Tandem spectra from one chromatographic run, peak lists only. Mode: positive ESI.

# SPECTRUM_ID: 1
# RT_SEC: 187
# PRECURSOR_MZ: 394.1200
ProductMz	Height
151.038	7
307.077	8
317.059	15
319.069	4
335.072	12
338.938	9
339.074	5
349.060	4
353.081	5
356.951	8
361.049	100
362.046	8
362.062	9
379.059	14

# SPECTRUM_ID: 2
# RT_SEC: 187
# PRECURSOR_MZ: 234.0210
ProductMz	Height
132.964	16
152.003	10
153.051	27
167.120	11
192.141	20
192.975	14
193.928	33
194.953	33
195.021	42
195.928	86
195.948	12
197.041	100
197.079	17
220.132	65

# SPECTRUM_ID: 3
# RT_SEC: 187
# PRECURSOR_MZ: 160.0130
ProductMz	Height
99.037	40
106.063	16
106.077	16
118.009	15
118.061	22
129.072	29
132.057	13
132.084	16
133.070	16
134.020	16
134.063	18
141.010	18
144.044	100
144.058	18

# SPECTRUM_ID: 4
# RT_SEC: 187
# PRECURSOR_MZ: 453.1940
ProductMz	Height
151.042	41
175.046	31
237.034	37
267.043	34
320.089	44
328.897	23
330.031	41
333.101	23
370.028	24
409.118	27
413.267	100
414.266	44
414.286	31
416.105	23

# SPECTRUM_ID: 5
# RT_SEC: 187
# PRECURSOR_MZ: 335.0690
ProductMz	Height
150.080	14
206.995	14
211.024	11
239.008	12
251.058	12
252.044	12
275.083	17
276.006	16
277.073	9
295.049	42
296.054	20
316.083	9
319.075	100
320.073	9

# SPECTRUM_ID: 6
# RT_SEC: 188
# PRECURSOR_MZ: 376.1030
ProductMz	Height
151.043	6
275.085	5
297.006	4
319.077	100
320.075	13
320.091	6
335.031	5
335.075	7
337.087	36
338.091	4
357.087	5
358.158	4
361.081	4
361.111	5

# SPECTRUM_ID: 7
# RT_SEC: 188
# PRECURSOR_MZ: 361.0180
ProductMz	Height
132.084	13
239.012	39
283.314	10
285.031	14
288.020	9
305.047	9
319.076	100
320.083	16
321.055	13
321.089	21
321.155	10
323.070	13
345.085	23
347.098	16

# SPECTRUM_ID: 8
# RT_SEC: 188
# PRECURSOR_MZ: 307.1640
ProductMz	Height
116.109	40
123.115	25
200.143	80
202.108	87
216.126	71
223.987	43
239.049	43
267.046	53
268.033	41
268.052	41
269.057	68
269.069	33
289.102	100
291.076	31

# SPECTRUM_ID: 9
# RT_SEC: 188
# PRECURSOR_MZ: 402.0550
ProductMz	Height
123.994	5
150.127	6
186.103	6
289.110	7
317.062	16
319.066	7
322.893	4
347.094	8
361.052	100
362.049	7
363.103	6
365.120	7
372.101	4
379.057	10

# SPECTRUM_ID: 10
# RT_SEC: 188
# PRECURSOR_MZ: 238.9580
ProductMz	Height
124.932	12
153.049	6
161.063	6
179.022	11
192.139	14
195.023	10
197.040	52
197.077	6
197.136	9
197.932	12
198.047	12
201.033	16
220.134	100
221.136	12

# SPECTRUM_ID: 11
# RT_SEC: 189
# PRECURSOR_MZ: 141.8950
ProductMz	Height
60.987	10
61.034	2
101.039	1
102.014	100
103.959	10
104.019	2
105.070	1
115.052	3
117.071	4
120.019	2
120.028	5
128.055	3
128.065	3
129.069	3

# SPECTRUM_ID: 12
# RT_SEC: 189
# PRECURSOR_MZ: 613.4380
ProductMz	Height
205.082	58
247.131	39
317.107	30
324.065	31
329.052	34
356.068	31
425.205	37
486.968	100
519.204	88
535.207	55
553.223	70
553.244	73
569.320	42
578.226	51

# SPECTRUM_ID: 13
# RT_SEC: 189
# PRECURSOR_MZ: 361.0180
ProductMz	Height
91.053	33
136.062	100
184.046	18
275.059	21
275.075	21
296.051	20
300.099	28
303.084	17
319.063	72
319.089	26
320.069	90
321.061	22
343.100	17
346.183	49

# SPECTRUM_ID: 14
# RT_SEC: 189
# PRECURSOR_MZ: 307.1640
ProductMz	Height
139.034	13
239.047	15
245.112	10
251.051	6
265.015	6
267.047	7
267.071	8
268.045	6
269.041	10
269.061	20
271.095	14
287.071	10
289.101	100
290.103	10

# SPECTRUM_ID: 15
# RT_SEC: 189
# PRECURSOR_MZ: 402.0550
ProductMz	Height
195.070	26
270.067	19
275.074	66
281.045	22
292.886	18
308.044	21
318.067	34
319.067	100
320.054	20
320.066	66
357.004	28
363.133	19
365.063	38
372.102	20

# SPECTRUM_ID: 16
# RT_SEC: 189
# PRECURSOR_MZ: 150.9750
ProductMz	Height
70.940	17
72.938	31
82.062	24
93.038	19
95.053	27
107.051	19
111.969	19
113.958	66
113.967	33
123.047	100
133.036	26
135.039	27
137.025	64
139.988	20

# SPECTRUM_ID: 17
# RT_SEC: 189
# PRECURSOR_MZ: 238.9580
ProductMz	Height
140.047	19
142.908	12
153.056	12
155.027	16
182.034	23
183.933	13
197.037	100
197.073	12
197.930	15
199.922	11
200.053	16
200.997	11
201.070	12
220.131	18

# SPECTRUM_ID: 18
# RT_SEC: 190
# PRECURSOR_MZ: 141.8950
ProductMz	Height
60.987	13
101.038	1
102.013	100
102.133	2
103.015	3
103.956	2
104.017	1
110.037	1
115.056	9
116.065	3
120.024	8
127.055	3
128.050	7
128.061	2

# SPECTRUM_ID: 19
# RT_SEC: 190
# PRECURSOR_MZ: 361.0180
ProductMz	Height
136.063	100
193.123	6
229.124	6
237.024	6
249.020	7
254.955	8
278.031	12
297.056	10
304.036	7
319.045	9
319.069	8
320.070	7
345.130	8
346.188	21

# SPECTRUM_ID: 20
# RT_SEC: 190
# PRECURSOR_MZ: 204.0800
ProductMz	Height
121.107	19
150.108	18
160.080	28
161.978	19
162.000	33
164.978	19
165.014	100
166.961	30
167.027	41
175.032	20
176.040	35
184.034	22
188.052	21
189.080	37

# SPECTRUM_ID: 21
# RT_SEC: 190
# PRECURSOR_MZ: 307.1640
ProductMz	Height
149.059	43
195.064	30
225.037	43
249.109	34
266.077	38
267.033	50
267.085	60
268.058	35
268.159	35
269.020	100
269.034	39
269.064	46
289.101	52
307.164	48

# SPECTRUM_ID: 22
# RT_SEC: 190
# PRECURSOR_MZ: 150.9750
ProductMz	Height
111.961	76
111.991	91
113.963	95
114.006	62
135.048	71
138.066	100

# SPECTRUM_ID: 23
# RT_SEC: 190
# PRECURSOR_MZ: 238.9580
ProductMz	Height
126.078	13
140.044	15
153.048	39
155.070	13
165.929	13
182.040	18
197.038	100
197.931	60
198.038	24
198.995	15
200.048	20
213.958	37
215.055	13
221.078	20

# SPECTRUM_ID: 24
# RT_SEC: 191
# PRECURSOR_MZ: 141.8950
ProductMz	Height
60.987	21
99.958	1
100.037	3
102.014	100
103.018	1
103.051	1
103.956	7
111.007	2
113.035	1
118.068	2
120.023	3
128.048	2
128.063	2

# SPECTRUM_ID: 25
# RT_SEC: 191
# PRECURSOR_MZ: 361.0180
ProductMz	Height
136.065	100
144.038	67
181.049	21
194.009	22
234.036	45
245.086	21
275.982	46
278.028	34
304.044	63
320.073	39
321.037	27
322.883	21
325.243	20
328.076	37

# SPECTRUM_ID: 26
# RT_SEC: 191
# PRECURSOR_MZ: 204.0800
ProductMz	Height
115.053	27
137.076	32
138.968	27
140.967	28
146.967	45
148.074	33
162.999	44
164.970	35
165.016	100
165.047	38
167.033	31
179.112	34
183.024	52
186.091	27

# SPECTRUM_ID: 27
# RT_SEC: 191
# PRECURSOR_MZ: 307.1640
ProductMz	Height
188.900	48
202.111	50
210.008	84
216.130	45
223.868	34
225.079	51
225.987	33
227.009	41
265.033	60
266.201	33
267.080	67
268.053	100
269.028	90
269.067	38

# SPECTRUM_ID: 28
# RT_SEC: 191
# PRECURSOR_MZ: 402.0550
ProductMz	Height
193.005	24
215.034	19
313.006	48
323.081	28
342.014	21
357.001	24
357.169	49
360.083	28
361.199	100
363.012	19
363.113	35
364.045	28
386.124	25
387.073	32

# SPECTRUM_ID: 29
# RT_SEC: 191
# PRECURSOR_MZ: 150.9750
ProductMz	Height
93.055	44
106.034	82
108.021	40
108.079	46
110.087	40
111.974	46
115.964	44
123.042	100
123.069	46
123.083	87
125.018	44
131.970	36
133.023	82
134.978	59

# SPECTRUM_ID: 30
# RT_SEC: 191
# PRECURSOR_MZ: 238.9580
ProductMz	Height
123.080	20
153.047	18
183.933	24
188.969	19
197.041	100
197.926	92
198.041	19
199.021	41
199.054	54
199.071	21
199.924	22
212.090	35
218.920	24
224.084	27

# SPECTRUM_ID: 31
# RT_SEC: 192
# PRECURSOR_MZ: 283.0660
ProductMz	Height
195.056	18
195.068	19
197.037	20
207.920	22
225.071	50
239.041	20
239.058	31
242.096	71
242.243	21
243.082	37
244.071	19
244.088	19
265.134	100
268.122	20

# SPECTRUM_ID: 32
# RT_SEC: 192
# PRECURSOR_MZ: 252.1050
ProductMz	Height
108.085	17
168.948	34
183.928	30
210.063	20
211.051	39
211.091	16
212.047	21
213.038	32
213.073	19
215.019	21
233.049	19
236.062	30
238.101	17
252.103	100

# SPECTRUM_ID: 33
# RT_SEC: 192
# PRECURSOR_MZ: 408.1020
ProductMz	Height
107.056	7
187.058	6
239.239	5
281.208	8
284.055	5
295.167	5
298.092	9
325.200	21
327.213	73
345.215	5
351.215	12
368.237	100
368.382	6
369.240	17

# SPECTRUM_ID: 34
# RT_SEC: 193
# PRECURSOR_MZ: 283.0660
ProductMz	Height
123.080	28
157.077	85
185.069	70
190.044	32
225.077	60
234.046	27
238.103	43
239.118	29
241.066	46
243.086	84
247.101	26
254.127	100
265.102	29
265.139	86

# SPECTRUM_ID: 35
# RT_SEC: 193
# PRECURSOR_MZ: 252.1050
ProductMz	Height
130.063	56
163.031	65
168.947	49
210.990	76
211.057	47
211.086	61
211.151	49
212.065	47
213.070	74
215.050	50
215.088	100
216.022	52
234.040	49
237.032	45

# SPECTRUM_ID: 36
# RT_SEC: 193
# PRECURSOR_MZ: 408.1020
ProductMz	Height
203.063	8
273.976	5
281.209	7
325.088	7
325.194	14
327.211	75
328.155	6
328.214	18
335.161	5
345.222	8
351.214	15
368.235	100
369.042	7
369.238	12

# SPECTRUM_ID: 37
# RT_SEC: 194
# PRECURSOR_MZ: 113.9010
ProductMz	Height
114.089	100

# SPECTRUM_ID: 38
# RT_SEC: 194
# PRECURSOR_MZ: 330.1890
ProductMz	Height
116.108	100
136.062	89
195.934	44
197.932	58
202.108	53
204.950	73
249.072	51
250.151	47
270.170	48
290.075	86
295.159	45
311.105	46
316.173	55
316.190	52

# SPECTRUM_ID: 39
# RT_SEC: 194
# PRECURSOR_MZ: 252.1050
ProductMz	Height
140.956	48
142.904	46
160.997	37
195.026	37
205.131	40
208.083	74
211.050	52
212.044	40
212.088	100
213.065	100
224.038	48
224.117	31
236.128	37
238.108	41

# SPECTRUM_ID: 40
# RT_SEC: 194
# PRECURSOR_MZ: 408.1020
ProductMz	Height
238.065	5
242.038	5
255.117	5
297.161	10
309.020	6
325.193	10
327.212	69
328.213	9
332.020	6
345.228	16
351.205	8
368.237	100
369.240	28
383.049	6

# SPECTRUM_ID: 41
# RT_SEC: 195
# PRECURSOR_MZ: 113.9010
ProductMz	Height
77.040	100
89.049	86

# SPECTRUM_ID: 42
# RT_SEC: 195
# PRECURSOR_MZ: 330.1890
ProductMz	Height
116.103	58
116.113	35
136.063	100
197.925	47
202.106	59
230.102	43
246.033	79
254.872	43
269.075	55
269.096	39
274.094	42
289.040	43
311.119	36
313.076	51

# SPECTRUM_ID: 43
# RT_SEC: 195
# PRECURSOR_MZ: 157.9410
ProductMz	Height
84.043	25
89.041	46
91.051	46
102.013	35
118.043	19
129.074	36
130.067	100
130.079	52
131.070	24
132.087	19
133.064	27
142.065	47
143.053	19
143.084	78

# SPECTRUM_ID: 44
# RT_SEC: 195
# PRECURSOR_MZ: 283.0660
ProductMz	Height
200.992	9
223.057	11
224.028	10
224.039	16
225.069	16
227.059	15
227.086	18
239.086	9
241.086	14
242.044	100
242.078	13
243.080	20
265.145	11
267.085	35

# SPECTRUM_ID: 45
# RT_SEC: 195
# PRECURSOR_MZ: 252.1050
ProductMz	Height
162.051	26
167.070	19
190.043	90
195.026	18
198.054	16
211.066	15
212.090	41
213.044	21
213.071	21
225.034	17
227.147	39
234.033	100
235.033	17
235.094	16

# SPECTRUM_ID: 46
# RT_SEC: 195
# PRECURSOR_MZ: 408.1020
ProductMz	Height
231.087	14
233.099	11
234.036	13
292.073	13
309.041	12
325.196	30
327.215	86
328.218	11
361.077	30
362.067	11
368.236	100
368.263	20
369.232	15
369.251	13

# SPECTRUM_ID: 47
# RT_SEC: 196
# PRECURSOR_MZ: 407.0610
ProductMz	Height
190.044	3
218.039	3
234.034	4
262.029	8
315.070	4
317.086	7
333.085	7
361.078	100
362.081	22
363.090	6
368.237	2
379.090	23
380.088	3
389.073	2

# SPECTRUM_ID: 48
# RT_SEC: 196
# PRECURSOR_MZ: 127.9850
ProductMz	Height
77.044	56
88.982	44
101.042	100
102.051	30
103.052	46
103.061	42
120.039	93

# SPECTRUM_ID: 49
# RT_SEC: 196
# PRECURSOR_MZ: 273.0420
ProductMz	Height
162.050	10
172.032	3
190.045	62
191.037	2
191.048	4
208.061	5
216.017	2
216.029	2
218.040	4
234.034	100
235.038	11
236.048	7
252.045	8
253.046	2

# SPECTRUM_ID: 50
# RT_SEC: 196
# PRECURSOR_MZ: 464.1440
ProductMz	Height
199.053	16
217.068	26
225.072	38
230.012	16
243.080	28
255.077	35
273.091	100
328.111	45
372.109	25
390.112	71
391.115	13
407.090	17
421.076	30
422.078	13

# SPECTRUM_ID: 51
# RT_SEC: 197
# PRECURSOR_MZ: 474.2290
ProductMz	Height
260.114	74
287.084	66
346.039	26
347.044	35
349.067	42
396.213	30
413.169	28
419.029	29
428.121	26
429.063	78
430.072	42
435.171	30
437.040	100
454.208	26

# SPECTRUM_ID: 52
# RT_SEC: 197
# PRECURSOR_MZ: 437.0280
ProductMz	Height
345.017	8
345.038	13
346.042	32
347.048	100
348.055	26
349.061	65
350.066	15
355.239	7
356.168	7
381.115	9
391.040	73
392.041	22
393.056	7
397.279	10

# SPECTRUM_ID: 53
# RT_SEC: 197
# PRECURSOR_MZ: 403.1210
ProductMz	Height
190.043	3
218.041	3
234.036	8
262.026	7
315.069	4
317.092	5
333.084	6
351.092	2
356.111	2
361.076	100
363.091	10
379.088	24
384.071	3
389.078	6

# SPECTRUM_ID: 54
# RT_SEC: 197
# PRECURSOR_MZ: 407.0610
ProductMz	Height
190.044	3
218.040	3
234.034	7
262.030	8
317.089	9
327.210	5
333.084	5
361.077	100
362.079	17
363.089	5
368.226	3
368.243	7
379.086	24
380.089	4

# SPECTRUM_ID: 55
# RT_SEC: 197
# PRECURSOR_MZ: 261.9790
ProductMz	Height
160.963	27
188.023	12
204.022	15
204.948	100
205.903	14
216.027	11
221.042	16
222.961	52
223.063	12
225.030	26
244.015	13
244.106	18
246.152	51
247.162	20

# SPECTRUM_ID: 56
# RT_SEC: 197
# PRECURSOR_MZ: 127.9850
ProductMz	Height
86.101	43
101.036	55
103.057	41
112.015	100
117.060	27

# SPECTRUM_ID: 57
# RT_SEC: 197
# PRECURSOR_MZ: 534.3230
ProductMz	Height
153.051	15
199.024	17
224.153	17
329.078	100
330.091	15
348.074	22
370.244	20
413.803	19
423.984	19
432.531	17
449.205	18
489.138	21
495.993	18
518.163	17

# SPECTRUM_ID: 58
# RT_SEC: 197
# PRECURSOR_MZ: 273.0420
ProductMz	Height
162.049	9
172.040	3
180.060	4
190.045	58
193.010	4
208.059	6
213.982	4
234.034	100
235.027	3
235.038	8
236.035	3
236.050	4
252.045	8
255.078	4

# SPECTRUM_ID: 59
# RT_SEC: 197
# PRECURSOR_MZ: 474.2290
ProductMz	Height
123.121	30
262.033	35
297.149	34
326.017	32
373.127	33
383.163	31
383.186	59
392.988	35
395.275	29
396.100	29
415.177	69
418.167	26
427.168	100
435.226	34

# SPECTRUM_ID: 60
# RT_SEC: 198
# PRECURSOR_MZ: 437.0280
ProductMz	Height
211.058	20
229.063	17
234.033	8
281.115	21
299.117	23
351.144	9
355.244	13
383.140	9
396.269	39
397.268	8
421.162	10
421.192	100
421.260	10
422.194	16

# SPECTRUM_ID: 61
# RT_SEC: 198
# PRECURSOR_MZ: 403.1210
ProductMz	Height
163.079	36
229.060	33
234.034	43
260.113	26
310.901	35
338.031	44
338.094	26
340.117	62
341.114	53
356.106	100
357.128	35
358.129	40
366.090	59
384.100	36

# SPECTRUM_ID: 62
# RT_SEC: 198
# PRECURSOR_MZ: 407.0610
ProductMz	Height
154.056	9
315.111	7
318.100	10
325.194	26
327.212	100
328.216	8
345.105	12
361.074	14
365.160	9
368.237	98
368.277	14
369.236	22
386.248	9
391.139	7

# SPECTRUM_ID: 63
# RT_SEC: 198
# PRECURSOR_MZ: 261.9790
ProductMz	Height
160.963	36
181.973	27
193.045	25
204.117	22
204.951	100
206.047	17
220.994	18
221.036	60
222.951	56
222.963	58
223.058	33
223.972	20
225.043	19
246.148	32

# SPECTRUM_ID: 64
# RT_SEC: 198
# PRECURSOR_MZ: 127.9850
ProductMz	Height
72.041	71
72.939	48
84.081	94
86.093	72
86.099	41
91.047	71
102.016	100
102.041	55
103.052	47
111.987	48

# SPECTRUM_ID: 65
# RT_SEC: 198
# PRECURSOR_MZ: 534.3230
ProductMz	Height
157.010	11
227.054	42
269.064	9
300.129	11
309.058	12
327.109	29
329.085	100
330.089	36
367.052	9
450.710	7
458.004	7
491.260	9
493.309	16
509.565	16

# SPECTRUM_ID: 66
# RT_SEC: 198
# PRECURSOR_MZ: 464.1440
ProductMz	Height
173.039	9
195.052	9
195.061	15
211.052	14
229.066	20
239.050	77
243.097	6
257.060	100
258.061	8
421.198	13
422.206	12
423.062	8
424.299	9
446.258	7

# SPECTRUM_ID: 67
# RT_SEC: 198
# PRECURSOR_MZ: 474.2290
ProductMz	Height
253.015	21
291.114	14
294.064	19
377.165	16
388.030	26
392.977	19
414.122	16
417.149	29
429.108	18
433.206	20
435.160	100
437.187	24
457.128	19
459.245	16

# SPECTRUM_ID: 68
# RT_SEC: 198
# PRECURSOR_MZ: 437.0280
ProductMz	Height
88.023	7
211.054	8
229.070	18
251.121	5
299.117	6
355.238	9
364.267	5
372.061	7
395.290	5
396.273	25
401.125	6
421.194	100
422.174	6
422.194	9

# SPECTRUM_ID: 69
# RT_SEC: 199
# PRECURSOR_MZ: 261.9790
ProductMz	Height
160.959	36
181.049	20
203.038	17
204.951	100
205.908	18
221.038	57
222.966	55
223.014	18
223.057	40
223.909	22
231.992	18
245.128	21
246.148	23
246.186	38

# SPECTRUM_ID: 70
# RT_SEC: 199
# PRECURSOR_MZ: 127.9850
ProductMz	Height
77.040	71
85.053	100
103.061	87

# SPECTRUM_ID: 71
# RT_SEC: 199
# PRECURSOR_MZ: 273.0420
ProductMz	Height
155.106	33
188.907	50
190.046	63
206.917	35
213.061	40
232.025	72
233.020	34
234.026	69
234.042	42
234.910	100
236.043	36
256.131	35
257.060	58
258.060	33

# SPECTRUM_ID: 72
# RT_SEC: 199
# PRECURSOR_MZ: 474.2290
ProductMz	Height
249.031	37
295.934	20
313.036	29
326.159	25
333.065	30
344.172	100
367.134	23
375.066	26
382.035	40
414.050	23
415.171	21
429.167	42
433.190	37
445.088	22

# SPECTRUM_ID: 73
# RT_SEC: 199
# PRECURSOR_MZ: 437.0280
ProductMz	Height
229.079	30
249.985	64
291.122	36
294.979	35
309.231	30
331.066	30
351.082	37
353.215	28
355.243	100
356.250	35
396.270	100
397.195	37
397.259	37
397.280	40

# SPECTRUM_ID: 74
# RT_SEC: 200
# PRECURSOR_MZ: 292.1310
ProductMz	Height
122.147	5
136.062	100
137.062	7
160.962	7
161.920	6
189.917	5
204.949	26
207.062	5
209.037	7
222.962	13
233.905	4
250.958	11
252.078	10
253.031	5

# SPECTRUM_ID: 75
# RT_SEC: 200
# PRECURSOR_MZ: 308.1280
ProductMz	Height
136.063	100
225.074	6
227.088	6
249.099	8
251.056	6
252.088	6
262.028	10
267.083	6
268.043	6
268.062	8
269.096	20
269.112	9
277.152	10
290.097	12

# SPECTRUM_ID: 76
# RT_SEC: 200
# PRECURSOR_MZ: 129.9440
ProductMz	Height
103.051	100
103.062	37
104.053	65
105.068	84
128.052	44

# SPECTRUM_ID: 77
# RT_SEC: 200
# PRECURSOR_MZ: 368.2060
ProductMz	Height
162.055	100
177.051	23
207.062	31
218.038	24
284.879	32
285.165	36
295.073	25
303.187	22
309.991	35
327.050	26
327.079	63
327.101	47
327.120	95
368.201	46

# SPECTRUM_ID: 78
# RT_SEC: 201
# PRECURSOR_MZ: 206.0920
ProductMz	Height
120.954	28
125.026	55
138.967	100
146.968	30
147.048	49
149.014	92
149.030	63
153.136	49
165.014	98
165.051	31
167.023	65
186.978	28
189.030	31
194.114	29

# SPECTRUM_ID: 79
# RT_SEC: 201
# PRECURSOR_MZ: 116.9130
ProductMz	Height
58.062	56
78.042	100
115.051	60

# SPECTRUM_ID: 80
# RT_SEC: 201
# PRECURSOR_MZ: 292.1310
ProductMz	Height
136.063	57
145.031	74
160.958	12
161.922	15
177.055	100
178.058	21
204.951	78
207.024	9
209.037	13
222.958	17
225.034	8
250.956	15
252.078	11
253.066	8

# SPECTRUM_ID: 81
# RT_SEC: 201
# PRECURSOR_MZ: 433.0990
ProductMz	Height
268.079	35
301.990	21
305.207	23
311.167	46
326.211	23
351.204	35
351.220	67
353.223	36
354.232	21
355.234	21
391.174	35
393.297	100
395.074	26
397.050	21

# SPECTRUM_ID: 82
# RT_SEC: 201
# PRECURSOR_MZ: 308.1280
ProductMz	Height
136.059	100
164.071	17
191.082	19
205.080	18
220.996	23
227.084	22
238.073	19
253.110	23
267.056	20
267.079	23
269.092	30
271.109	43
289.097	16
294.047	21

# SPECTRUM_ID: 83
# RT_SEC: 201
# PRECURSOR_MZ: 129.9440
ProductMz	Height
103.054	100
104.058	51
128.066	92

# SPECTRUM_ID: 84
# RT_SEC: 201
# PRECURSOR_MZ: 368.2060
ProductMz	Height
115.075	33
227.067	20
277.103	31
288.097	25
303.191	32
304.066	29
326.117	22
327.075	100
327.107	21
327.217	21
331.089	28
333.157	20
350.073	21
354.234	23

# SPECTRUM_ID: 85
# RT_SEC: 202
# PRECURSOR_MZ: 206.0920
ProductMz	Height
84.957	30
120.955	36
129.030	28
138.963	41
146.969	27
164.982	94
165.014	100
166.957	83
167.026	49
167.118	63
169.040	30
169.049	56
189.086	27
190.089	28

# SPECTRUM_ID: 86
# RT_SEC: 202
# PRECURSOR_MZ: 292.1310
ProductMz	Height
136.062	63
145.030	30
160.958	29
161.918	14
171.025	10
177.050	37
177.061	24
204.951	100
206.030	15
209.041	10
211.057	11
222.959	34
250.955	15
251.048	14

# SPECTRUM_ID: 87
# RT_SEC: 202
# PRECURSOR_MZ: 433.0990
ProductMz	Height
224.060	21
267.987	15
275.008	13
317.202	20
349.093	17
351.210	88
353.227	46
355.244	21
356.963	26
361.065	16
391.118	16
393.302	100
394.259	28
415.110	14

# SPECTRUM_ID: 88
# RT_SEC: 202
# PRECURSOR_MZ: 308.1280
ProductMz	Height
136.064	31
171.995	21
211.004	100
227.087	41
229.007	25
229.022	56
249.071	24
249.109	27
251.091	20
267.080	41
267.112	29
269.093	51
270.043	41
283.101	22

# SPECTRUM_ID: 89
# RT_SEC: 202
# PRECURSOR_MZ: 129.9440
ProductMz	Height
92.965	21
102.018	50
103.057	36
105.075	100
128.062	11

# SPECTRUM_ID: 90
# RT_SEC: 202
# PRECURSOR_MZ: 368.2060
ProductMz	Height
123.119	22
162.055	28
207.070	33
285.008	21
288.987	25
297.069	26
308.166	24
309.132	24
309.174	34
327.085	48
334.161	68
349.149	24
352.171	100
353.118	20

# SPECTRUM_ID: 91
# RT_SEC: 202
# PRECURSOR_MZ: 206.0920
ProductMz	Height
109.100	28
119.047	43
139.036	26
147.044	66
149.021	29
151.038	100
165.010	45
166.956	77
167.024	56
167.034	39
178.996	42
179.038	60
179.071	31
190.045	48

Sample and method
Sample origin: Lecanicillium psalliotae
Acquired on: Xevo TQ MS
Study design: Pure cultures of the hyperparasitic fungus Lecanicillium psalliotae were grown on different solid substrates (oats, brown rice, white rice, coffee) to compare their metabolite profiles. Runs include blanks and a pooled QC.
Medium: brown rice
Strain: H35
Data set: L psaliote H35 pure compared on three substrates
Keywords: Hyperparasite fungi
